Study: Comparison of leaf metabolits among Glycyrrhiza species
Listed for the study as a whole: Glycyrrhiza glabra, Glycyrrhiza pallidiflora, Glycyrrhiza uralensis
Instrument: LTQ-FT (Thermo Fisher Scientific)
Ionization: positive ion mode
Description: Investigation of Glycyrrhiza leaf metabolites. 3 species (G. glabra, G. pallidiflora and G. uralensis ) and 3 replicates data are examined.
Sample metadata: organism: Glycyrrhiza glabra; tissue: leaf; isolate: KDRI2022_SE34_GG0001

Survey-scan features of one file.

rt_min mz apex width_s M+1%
44.65 369.133 1.5e5 11 27
44.68 866.486 2.6e5 11 64
44.73 339.123 4.2e5 8 33
44.76 425.233 6.6e5 16 34
44.78 442.259 7.9e5 16 31
44.78 341.140 3.9e5 6 27
44.78 339.124 3.4e5 6 -
44.83 775.425 1.5e5 23 -
44.92 484.270 3.5e5 14 28
44.92 489.225 2.9e5 34 31
44.98 1051.619 2.2e5 11 71
45.01 532.348 6.6e5 13 34
45.01 341.138 5.0e5 10 26
45.01 369.133 5.0e5 27 22
45.01 537.304 4.8e5 14 40
45.01 667.291 2.3e5 26 47
45.05 367.227 8.7e5 10 3
45.05 368.230 2.1e5 10 -
45.05 367.218 1.9e5 10 22
45.21 484.270 6.9e5 7 30
45.25 1123.680 1.9e5 77 69
45.37 425.196 1.2e6 8 32
45.37 425.184 2.6e5 8 28
45.37 425.191 1.6e5 8 35
45.39 341.175 4.8e5 15 35
45.39 397.243 2.2e5 12 17
45.39 397.231 1.9e5 13 -
45.39 273.112 1.7e5 15 -
45.41 397.227 4.8e5 13 23
45.43 397.238 2.1e6 15 24
45.45 315.160 2.2e5 5 35
45.48 465.300 4.8e5 9 32
45.48 315.159 3.2e5 8 23
45.50 383.222 8.2e5 12 27
45.52 315.159 2.9e5 8 26
45.52 451.285 2.1e5 9 34
45.64 673.447 2.4e5 10 55
45.64 447.215 1.6e5 12 35
45.66 442.259 5.5e5 11 30
45.98 430.223 3.1e5 10 28
45.98 489.225 1.9e5 13 35
46.01 435.178 5.5e5 8 22
46.20 484.270 6.0e5 6 36
46.32 489.225 7.0e5 8 31
46.32 505.199 2.0e5 15 35
46.32 413.303 1.7e5 10 26
46.34 271.097 2.1e5 7 15
46.36 327.159 5.9e5 10 2
46.36 775.425 4.2e5 8 30
46.36 435.178 2.3e5 8 20
46.41 271.097 2.0e5 5 17
46.45 759.430 5.7e5 11 54
46.48 409.201 8.7e5 11 35
46.48 409.190 1.6e5 11 37
46.70 426.264 2.1e5 10 19
46.74 845.504 1.5e5 10 61
46.76 325.144 4.8e6 12 15
46.76 325.141 7.6e5 15 17
46.76 877.496 4.3e5 10 50
46.76 609.282 3.5e5 18 36
46.76 269.082 1.7e5 5 17
46.79 810.417 2.0e5 11 81
46.79 989.549 1.6e5 9 41
46.81 325.136 8.1e5 11 19
46.81 325.147 3.8e5 12 -
46.81 269.081 2.2e5 7 13
46.89 439.248 5.6e5 5 33
46.89 462.233 4.3e5 7 7
46.89 477.204 1.7e5 21 -
46.91 861.501 4.5e5 10 41
46.91 899.420 2.3e5 17 51
46.91 899.453 2.2e5 17 54
46.91 269.081 1.6e5 4 -
46.93 461.231 1.9e6 8 28
46.93 456.275 1.5e6 19 35
46.93 899.474 1.3e6 15 61
46.93 439.212 9.7e5 9 -
46.93 439.251 6.0e5 5 31
46.93 326.149 3.8e5 5 -
46.93 461.225 2.5e5 10 25
46.93 456.269 2.2e5 14 19
47.00 440.215 1.7e5 12 -
47.02 894.518 4.6e5 15 60
47.02 457.278 3.5e5 13 -
47.02 456.261 2.4e5 19 28
47.19 845.504 2.4e5 19 62
47.84 621.271 6.9e5 42 42
47.95 1241.536 2.4e5 26 84
48.02 413.303 1.8e5 14 25
48.21 861.499 1.6e5 9 40
48.21 451.285 1.6e5 14 32
48.31 503.241 8.2e5 12 32
48.33 498.286 4.7e5 10 32
48.33 519.215 2.0e5 13 30
48.54 845.504 1.6e5 14 64
48.54 840.549 1.5e5 14 58
48.84 503.241 5.4e5 21 28
48.84 498.285 2.8e5 14 30
48.84 519.215 1.5e5 20 26
48.91 829.509 1.7e5 14 47
49.06 413.303 3.2e5 17 24
49.06 803.618 1.9e5 13 51
49.19 1123.680 2.6e5 177 72
50.10 308.001 1.9e5 10 -
50.10 309.998 1.7e5 10 11
50.48 810.919 4.6e5 174 -
50.95 610.285 3.2e5 117 -
51.62 609.257 1.8e5 174 -
51.62 811.420 1.6e5 176 -
51.98 609.281 1.4e6 171 -
51.98 810.417 5.7e5 174 -
51.98 610.292 3.1e5 9 28
